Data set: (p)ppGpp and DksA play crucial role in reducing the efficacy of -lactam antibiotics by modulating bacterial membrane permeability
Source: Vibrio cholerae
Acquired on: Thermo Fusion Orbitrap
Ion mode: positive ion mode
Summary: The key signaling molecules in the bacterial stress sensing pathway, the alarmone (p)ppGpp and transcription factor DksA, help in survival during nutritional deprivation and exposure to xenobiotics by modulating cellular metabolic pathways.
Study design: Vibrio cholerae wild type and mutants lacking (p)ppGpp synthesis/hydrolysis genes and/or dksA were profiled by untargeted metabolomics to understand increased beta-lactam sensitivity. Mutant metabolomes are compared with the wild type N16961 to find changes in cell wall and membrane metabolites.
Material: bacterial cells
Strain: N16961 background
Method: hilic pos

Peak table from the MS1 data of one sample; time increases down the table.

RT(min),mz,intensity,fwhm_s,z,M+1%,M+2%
10.49,195.1229,1.1e4,21,-,-,-
10.49,362.7145,9.5e3,57,-,-,-
10.51,292.7979,1.2e4,318,-,-,-
10.51,570.6796,6.9e3,201,-,-,-
10.51,252.8627,6.4e3,130,-,-,-
10.54,388.7200,8.1e3,78,-,-,-
10.54,289.1412,7.1e3,160,-,-,-
10.54,348.7848,6.8e3,71,-,-,-
10.54,472.5765,5.6e3,98,-,-,-
10.57,263.2494,9.8e3,181,-,-,-
10.57,436.6471,6.7e3,284,-,-,-
10.60,286.7845,1.6e4,323,-,-,-
10.60,434.6497,5.9e3,46,-,-,-
10.63,450.7206,7.5e3,352,-,-,-
10.66,350.7642,1.2e4,526,-,-,-
10.66,323.2987,6.9e3,69,-,-,-
10.69,366.7307,9.1e3,186,-,-,-
10.69,410.7203,8.7e3,213,-,-,-
10.69,179.0638,6.2e3,57,-,-,-
10.69,209.1536,5.6e3,14,-,-,-
10.72,334.7903,1.1e4,254,-,-,-
10.72,127.0867,7.2e3,91,-,-,-
10.75,328.7356,7.4e3,403,-,-,-
10.78,95.0605,5.8e3,32,-,-,-
10.81,195.1227,1.1e4,25,-,-,-
10.81,380.6725,6.3e3,50,-,-,-
10.84,158.1733,1.8e4,37,-,-,-
10.84,374.6860,8.3e3,345,-,-,-
10.84,188.1281,6.3e3,165,-,-,-
10.87,136.1050,1.2e4,742,-,-,-
10.87,221.1384,9.1e3,303,-,-,-
10.90,484.5559,7.7e3,355,-,-,-
10.90,171.1016,5.8e3,50,-,-,-
10.93,510.6767,6.9e3,264,-,-,-
10.96,282.2793,6.3e3,108,-,-,-
10.96,129.1387,6.3e3,48,-,-,-
10.96,390.6600,5.9e3,82,-,-,-
10.99,364.7330,1.1e4,277,-,-,-
11.02,402.6680,8.2e3,274,-,-,-
11.05,352.7619,7.9e3,357,-,-,-
11.11,213.8473,7.7e3,147,-,-,-
11.11,125.1074,7.5e3,520,-,-,-
11.14,484.6528,7.6e3,444,-,-,-
11.14,180.9040,6.9e3,32,-,-,-
11.14,456.6314,5.7e3,12,-,-,-
11.17,306.7743,1.6e4,485,-,-,-
11.17,195.1227,9.3e3,16,-,-,-
11.20,212.8423,6.5e3,62,-,-,-
11.26,263.2493,9.5e3,46,-,-,-
11.29,469.2771,6.7e3,59,-,-,-
11.32,277.2653,2.6e4,760,-,-,-
11.32,174.1125,6.8e3,194,-,-,-
11.35,219.1744,5.7e3,16,-,-,-
11.38,546.6532,7.6e3,483,-,-,-
11.38,180.9040,5.9e3,25,-,-,-
11.38,302.8688,5.7e3,43,-,-,-
11.40,376.7880,7.2e3,309,-,-,-
11.40,209.1536,6.9e3,140,-,-,-
11.43,195.1228,1.1e4,14,-,-,-
11.43,390.7179,6.3e3,20,-,-,-
11.46,250.8079,2.3e4,655,-,-,-
11.46,331.0450,5.6e3,14,-,-,-
11.46,215.1254,5.6e3,57,-,-,-
11.49,252.8055,1.1e4,359,-,-,-
11.49,558.5854,6.1e3,73,-,-,-
11.52,195.1228,1.2e4,7,-,-,-
11.52,394.3469,5.7e3,82,-,-,-
11.55,118.0864,2.6e4,749,-,-,-
11.55,73.0649,5.7e3,103,-,-,-
11.58,181.0285,6.5e4,275,-,-,-
11.58,392.6576,7.9e3,213,-,-,-
11.58,226.1591,6.1e3,112,-,-,-
11.58,191.1278,5.8e3,55,-,-,-
11.58,145.0972,5.8e3,233,-,-,-
11.61,274.2741,6.1e3,66,-,-,-
11.61,141.1136,6.0e3,39,-,-,-
11.61,433.2416,6.0e3,76,-,-,-
11.61,234.8399,5.9e3,123,-,-,-
11.61,179.0638,5.6e3,16,-,-,-
11.64,195.1228,1.0e4,11,-,-,-
11.67,276.8316,1.0e4,39,-,-,-
11.67,235.1904,7.2e3,357,-,-,-
11.67,444.4049,5.9e3,137,-,-,-
11.70,246.7897,9.2e3,117,-,-,-
11.73,175.1329,1.4e4,128,-,-,-
11.76,200.1839,6.4e3,169,-,-,-
11.76,544.6557,6.2e3,91,-,-,-
11.76,104.0788,5.9e3,14,-,-,-
11.79,94.9297,9.2e4,836,-,-,-
11.79,372.3190,5.6e3,59,-,-,-
11.82,111.0918,6.6e3,41,-,-,-
11.82,155.1067,5.9e3,39,-,-,-
11.85,195.1227,1.2e4,7,-,-,-
11.85,460.6264,6.8e3,277,-,-,-
11.85,284.8053,5.8e3,51,-,-,-
11.85,610.6332,5.7e3,60,-,-,-
11.88,276.2534,9.7e3,51,-,-,-
11.91,562.6272,6.9e3,398,-,-,-
11.91,398.6439,6.0e3,201,-,-,-
11.94,180.8716,6.6e3,76,-,-,-
11.97,482.6555,6.2e3,202,-,-,-
12.00,263.2493,8.1e3,21,-,-,-
12.00,110.0714,5.9e3,35,-,-,-
12.03,544.5116,6.9e3,16,-,-,-
12.03,406.7435,6.3e3,34,-,-,-
12.03,408.7410,6.1e3,44,-,-,-
12.08,167.0485,6.2e3,146,-,-,-
12.11,129.1387,6.3e3,99,-,-,-
12.14,536.6034,6.0e3,107,-,-,-
12.14,113.0598,5.8e3,30,-,-,-
12.20,195.1228,1.3e4,32,-,-,-
12.20,183.1016,6.8e3,18,-,-,-
12.20,201.0264,5.6e3,43,-,-,-
12.29,309.2466,8.0e3,687,-,-,-
12.35,452.3219,8.7e3,398,-,-,-
12.38,242.2843,6.6e3,44,-,-,-
12.38,310.8203,6.6e3,34,-,-,-
12.38,142.0863,6.1e3,43,-,-,-
12.41,584.6092,6.8e3,250,-,-,-
12.44,274.2459,5.7e3,60,-,-,-
12.44,138.9195,5.6e3,252,-,-,-
12.47,212.8423,6.8e3,80,-,-,-
12.56,195.1229,9.8e3,12,-,-,-
12.56,87.0442,6.5e3,28,-,-,-
12.56,180.8716,5.6e3,37,-,-,-
12.59,232.8418,1.7e4,485,-,-,-
12.59,171.1016,5.9e3,20,-,-,-
12.59,560.6296,5.7e3,32,-,-,-
12.59,166.0517,5.6e3,43,-,-,-
12.62,472.5766,5.9e3,60,-,-,-
12.65,195.1227,1.1e4,7,-,-,-
12.65,101.0711,6.5e3,94,-,-,-
12.65,398.6440,5.9e3,46,-,-,-
12.68,424.6968,8.8e3,309,-,-,-
12.73,444.4049,7.4e3,238,-,-,-
12.76,143.0816,7.0e3,43,-,-,-
12.76,268.1040,5.7e3,181,-,-,-
12.79,368.8621,6.1e3,53,-,-,-
12.82,110.0601,6.9e3,300,-,-,-
12.82,111.0918,6.5e3,64,-,-,-
12.82,414.6181,5.9e3,78,-,-,-
12.85,323.2986,5.7e3,108,-,-,-
12.88,195.1228,1.4e4,14,-,-,-
12.88,96.0445,6.5e3,288,-,-,-
12.88,144.1020,6.5e3,279,-,-,-
12.97,139.0503,1.3e4,731,-,-,-
12.97,331.0450,5.9e3,76,-,-,-
13.00,181.0285,6.2e4,69,1,11,-
13.00,98.0602,6.8e3,410,-,-,-
13.00,219.1744,5.7e3,128,-,-,-
13.06,195.1228,1.6e4,11,-,-,-
13.06,199.2056,1.1e4,570,-,-,-
13.12,472.5763,5.9e3,27,-,-,-
13.15,306.2428,6.9e3,357,-,-,-
13.18,312.7615,6.1e3,117,-,-,-
13.24,146.1652,2.4e4,662,-,-,-
13.30,203.0811,3.6e4,7,-,-,-
13.30,195.1228,1.3e4,13,-,-,-
13.30,127.0867,5.8e3,59,-,-,-
13.33,175.1329,1.4e4,117,-,-,-
13.33,176.8941,5.9e3,39,-,-,-
13.33,70.0653,5.8e3,222,-,-,-
13.36,252.9188,6.0e3,142,-,-,-
13.39,366.7250,6.1e3,80,-,-,-
13.42,195.1228,9.6e3,7,-,-,-
13.42,87.0442,5.9e3,87,-,-,-
13.45,388.3422,7.4e3,146,-,-,-
13.48,196.9524,1.6e4,529,-,-,-
13.48,141.0659,6.0e3,112,-,-,-
13.51,181.0285,6.1e4,252,-,-,-
13.51,276.2534,9.0e3,27,-,-,-
13.54,508.6791,5.6e3,44,-,-,-
13.57,195.1228,1.1e4,9,-,-,-
13.60,398.6440,6.5e3,67,-,-,-
13.63,162.0761,6.2e3,39,-,-,-
13.63,262.9780,5.6e3,36,-,-,-
13.63,237.1849,5.6e3,32,-,-,-
13.66,114.0663,9.1e3,258,-,-,-
13.66,394.3470,6.0e3,94,-,-,-
13.71,434.7467,5.8e3,32,-,-,-
13.74,326.8515,6.8e3,401,-,-,-
13.74,289.1412,6.3e3,261,-,-,-
13.74,544.6558,5.8e3,160,-,-,-
13.80,188.1281,5.8e3,59,-,-,-
13.83,195.1229,1.3e4,35,-,-,-
13.89,199.1917,7.5e3,511,-,-,-
13.89,143.0816,5.7e3,172,-,-,-
13.92,122.0894,8.0e3,314,-,-,-
13.92,368.8621,6.2e3,195,-,-,-
13.92,306.2640,6.1e3,98,-,-,-
13.95,165.0509,3.3e4,705,-,-,-
13.95,414.6182,6.6e3,69,-,-,-
13.98,263.2494,1.2e4,257,-,-,-
13.98,360.9781,5.6e3,53,-,-,-
13.98,684.2031,5.6e3,55,-,-,-
14.01,334.8646,6.1e3,126,-,-,-
14.04,390.6600,6.6e3,123,-,-,-
14.04,610.6330,5.6e3,30,-,-,-
14.07,323.2987,5.9e3,200,-,-,-
14.10,520.6294,5.9e3,27,-,-,-
14.13,421.3223,6.0e3,59,-,-,-
14.19,131.1180,1.6e4,756,-,-,-
14.19,116.0529,5.7e3,35,-,-,-
14.22,469.2771,6.3e3,155,-,-,-
14.22,436.6472,5.8e3,37,-,-,-
14.25,173.1172,6.2e3,124,-,-,-
14.28,429.0889,6.5e3,37,-,-,-
14.37,174.1601,1.3e4,231,-,-,-
14.37,127.1118,5.8e3,27,-,-,-
14.39,290.2771,6.6e3,433,-,-,-
14.42,276.2534,9.7e3,106,-,-,-
14.42,111.0918,6.5e3,114,-,-,-
14.42,434.7467,5.7e3,32,-,-,-
14.45,195.1228,1.2e4,12,-,-,-
14.45,380.7069,8.9e3,345,-,-,-
14.51,127.0753,5.6e3,25,-,-,-
14.57,142.0863,5.9e3,132,-,-,-
14.60,334.3034,7.1e3,210,2,43,-
14.63,310.8203,6.7e3,256,-,-,-
14.66,372.8299,6.4e3,67,-,-,-
14.66,394.3470,6.3e3,62,-,-,-
14.69,270.8850,7.5e3,274,-,-,-
14.69,457.2716,6.4e3,130,-,-,-
14.72,378.6809,6.3e3,163,-,-,-
14.72,114.0551,6.0e3,53,-,-,-
14.75,96.0445,6.4e3,154,-,-,-
14.78,195.1228,1.1e4,18,-,-,-
14.78,297.2401,6.4e3,73,-,-,-
14.78,611.1851,5.6e3,55,-,-,-
14.81,107.0856,5.7e3,30,-,-,-
14.84,141.0659,5.8e3,41,-,-,-
14.87,108.0809,6.3e3,364,-,-,-
14.90,436.6473,6.9e3,18,-,-,-
14.93,191.1278,5.7e3,27,-,-,-
14.96,142.1227,5.7e3,11,-,-,-
15.02,177.1122,6.3e3,25,-,-,-
15.02,252.8627,6.1e3,195,-,-,-
15.05,253.1799,5.8e3,101,-,-,-
15.07,85.1013,2.8e4,749,-,-,-
15.07,294.9294,2.7e4,508,-,-,-
15.07,264.2534,2.0e4,716,-,-,-
15.10,176.0931,7.8e3,44,-,-,-
15.10,320.8401,5.8e3,59,-,-,-
15.13,71.0857,1.6e4,763,-,-,-
15.13,278.9556,1.0e4,39,-,-,-
15.13,408.7229,6.2e3,202,-,-,-
15.16,188.1281,7.0e3,89,-,-,-
15.16,99.0554,6.2e3,55,-,-,-
15.19,195.1228,1.2e4,28,-,-,-
15.19,171.1016,6.2e3,139,-,-,-
15.22,252.9189,6.7e3,259,-,-,-
15.25,137.1074,6.8e3,300,-,-,-
15.25,218.9433,6.4e3,83,-,-,-
15.31,344.7432,5.9e3,98,-,-,-
15.49,162.0761,6.3e3,87,-,-,-
15.55,306.2428,6.3e3,176,-,-,-
15.55,388.3423,6.2e3,51,-,-,-
15.58,175.1329,1.4e4,43,-,-,-
15.58,181.1223,6.2e3,145,-,-,-
15.61,168.1231,7.3e3,293,-,-,-
15.64,262.9780,6.0e3,184,-,-,-
15.67,129.1387,5.6e3,35,-,-,-
15.67,212.8423,5.6e3,23,-,-,-
15.70,176.0930,6.6e3,30,-,-,-
15.73,466.1485,7.6e3,25,-,-,-
15.73,306.7399,5.8e3,92,-,-,-
15.73,378.6751,5.6e3,96,-,-,-
15.75,199.0390,1.5e4,508,-,-,-
15.75,180.8716,6.1e3,60,-,-,-
15.75,133.0795,5.6e3,23,-,-,-
15.78,394.3470,7.0e3,83,-,-,-
15.78,388.7201,6.1e3,50,-,-,-
15.81,127.0867,6.4e3,137,-,-,-
15.81,269.2476,5.9e3,23,-,-,-
15.84,200.1839,5.9e3,119,-,-,-
15.87,293.2880,5.3e4,788,-,-,-
15.87,195.1229,1.5e4,78,-,-,-
15.87,75.0555,1.3e4,296,-,-,-
15.90,229.1434,6.5e3,21,-,-,-
15.93,129.0911,6.3e3,53,-,-,-
15.93,124.0870,6.1e3,135,-,-,-
15.93,187.0965,6.1e3,60,-,-,-
15.99,144.1020,7.6e3,312,-,-,-
15.99,372.3191,6.0e3,80,-,-,-
16.02,141.0659,6.1e3,197,-,-,-
16.02,158.0812,5.9e3,27,-,-,-
16.05,611.1849,6.2e3,23,-,-,-
16.08,175.1329,1.5e4,82,-,-,-
16.08,466.1485,6.3e3,30,-,-,-
16.08,287.7799,6.1e3,35,-,-,-
16.11,372.8300,6.0e3,59,-,-,-
16.14,171.1016,6.0e3,57,-,-,-
16.17,176.0929,6.1e3,23,-,-,-
16.20,355.0116,5.7e3,18,-,-,-
16.23,111.0918,5.6e3,35,-,-,-
16.26,270.8287,9.8e3,641,-,-,-
16.29,276.2535,7.0e3,44,-,-,-
16.29,344.7432,5.9e3,89,-,-,-
16.32,116.9860,7.7e3,243,-,-,-
16.32,460.6263,6.2e3,27,-,-,-
16.35,299.2581,6.4e3,124,-,-,-
16.35,297.2401,6.3e3,28,-,-,-
16.38,124.0870,6.6e3,37,-,-,-
16.41,278.9518,1.6e4,431,-,-,-
16.41,176.0231,1.3e4,332,-,-,-
16.43,176.0930,7.3e3,46,-,-,-
16.43,252.8627,6.1e3,39,-,-,-
16.49,207.1744,1.0e4,259,-,-,-
16.58,283.2247,6.9e3,153,-,-,-
16.58,280.9497,6.3e3,46,-,-,-
16.61,247.2268,2.3e4,747,-,-,-
16.61,107.0856,5.8e3,185,-,-,-
16.64,234.1336,1.1e4,407,-,-,-
16.67,201.0264,8.6e3,289,-,-,-
16.67,142.0863,6.1e3,20,-,-,-
16.67,128.1071,5.8e3,53,-,-,-
16.70,159.1128,1.4e4,339,-,-,-
16.73,243.2319,5.6e3,39,-,-,-
16.76,158.0812,5.9e3,146,-,-,-
16.76,167.0485,5.8e3,220,-,-,-
16.82,332.8110,6.7e3,155,-,-,-
16.85,115.0885,8.3e3,190,-,-,-
16.85,226.1590,7.9e3,186,-,-,-
16.85,448.1167,5.6e3,34,-,-,-
16.88,484.0761,6.2e3,35,-,-,-
16.91,229.1435,5.6e3,110,-,-,-
16.91,253.1799,5.6e3,185,-,-,-
16.94,306.2429,6.2e3,107,-,-,-
16.94,485.0734,5.8e3,23,-,-,-
16.97,142.0350,1.8e4,437,-,-,-
16.97,202.0561,8.4e3,162,-,-,-
16.97,334.8647,5.8e3,172,-,-,-
17.00,158.0125,6.5e4,510,-,-,-
17.00,125.0710,1.0e4,399,-,-,-
17.00,388.3423,6.9e3,123,-,-,-
17.03,200.0230,9.0e4,467,-,-,-
17.03,177.0071,1.8e4,263,-,-,-
17.03,155.1431,1.1e4,197,-,-,-
17.06,241.2162,1.0e4,268,-,-,-
17.06,394.3470,6.3e3,41,-,-,-
17.06,236.8315,5.7e3,34,-,-,-
17.08,263.2493,9.1e3,64,-,-,-
17.08,124.0244,8.4e3,319,-,-,-
17.11,282.2793,6.7e3,261,-,-,-
17.11,106.0864,6.3e3,146,-,-,-
17.11,334.3034,6.0e3,128,-,-,-
17.14,195.1228,1.4e4,25,-,-,-
17.14,99.1170,9.0e3,763,-,-,-
17.14,176.0919,5.6e3,32,-,-,-
17.17,420.3190,3.5e4,662,-,-,-
17.17,195.9771,6.4e3,76,-,-,-
17.17,187.1329,6.2e3,121,-,-,-
17.23,262.9779,6.3e3,71,-,-,-
17.26,158.9965,1.5e4,231,-,-,-
17.26,215.1642,1.1e4,174,-,-,-
17.26,197.1536,9.9e3,169,-,-,-
17.29,183.0615,1.4e4,295,-,-,-
17.29,538.1629,5.7e3,46,-,-,-
17.32,160.0455,8.7e3,153,-,-,-
17.32,286.8027,5.8e3,66,-,-,-
17.32,201.1485,5.7e3,71,-,-,-
17.35,221.1536,9.1e3,188,-,-,-
17.38,213.8473,6.0e3,55,-,-,-
17.38,448.1170,5.7e3,30,-,-,-
17.41,218.0336,1.7e4,307,-,-,-
17.41,209.1536,8.4e3,185,-,-,-
17.41,324.7115,5.8e3,37,-,-,-
17.41,572.6772,5.7e3,50,-,-,-
17.44,276.2534,8.0e3,41,-,-,-
17.44,345.0871,6.4e3,247,-,-,-
17.44,320.3160,6.2e3,66,-,-,-
17.44,356.7723,5.7e3,16,-,-,-
17.44,70.0653,5.6e3,52,-,-,-
17.47,136.0216,4.6e4,485,-,-,-
17.47,162.0761,7.3e3,188,-,-,-
17.50,219.1744,8.1e3,190,-,-,-
17.50,272.2585,6.8e3,201,-,-,-
17.50,410.7204,6.5e3,46,-,-,-
17.53,184.0455,2.8e4,328,-,-,-
17.53,195.1227,1.1e4,7,-,-,-
17.53,155.1067,1.0e4,227,-,-,-
17.53,236.1129,7.1e3,273,-,-,-
17.53,188.1281,6.5e3,156,-,-,-
17.56,204.1231,5.9e3,32,-,-,-
17.56,213.1486,5.9e3,50,-,-,-
17.59,287.2217,8.2e4,359,-,-,-
17.59,111.0918,5.7e3,62,-,-,-
17.62,269.2112,9.3e3,476,-,-,-
17.62,83.0857,8.2e3,751,-,-,-
17.62,183.1380,6.5e3,252,-,-,-
17.62,306.2639,6.2e3,250,-,-,-
17.65,180.1594,1.7e4,471,-,-,-
17.65,213.1849,9.0e3,335,-,-,-
17.65,101.0711,5.9e3,78,-,-,-
17.68,467.1405,6.0e3,44,-,-,-
17.68,158.9221,5.6e3,9,-,-,-
17.71,289.2374,9.0e3,755,-,-,-
17.74,195.1228,1.3e4,18,-,-,-
17.74,142.0863,6.2e3,76,-,-,-
17.77,109.1013,8.9e3,257,-,-,-
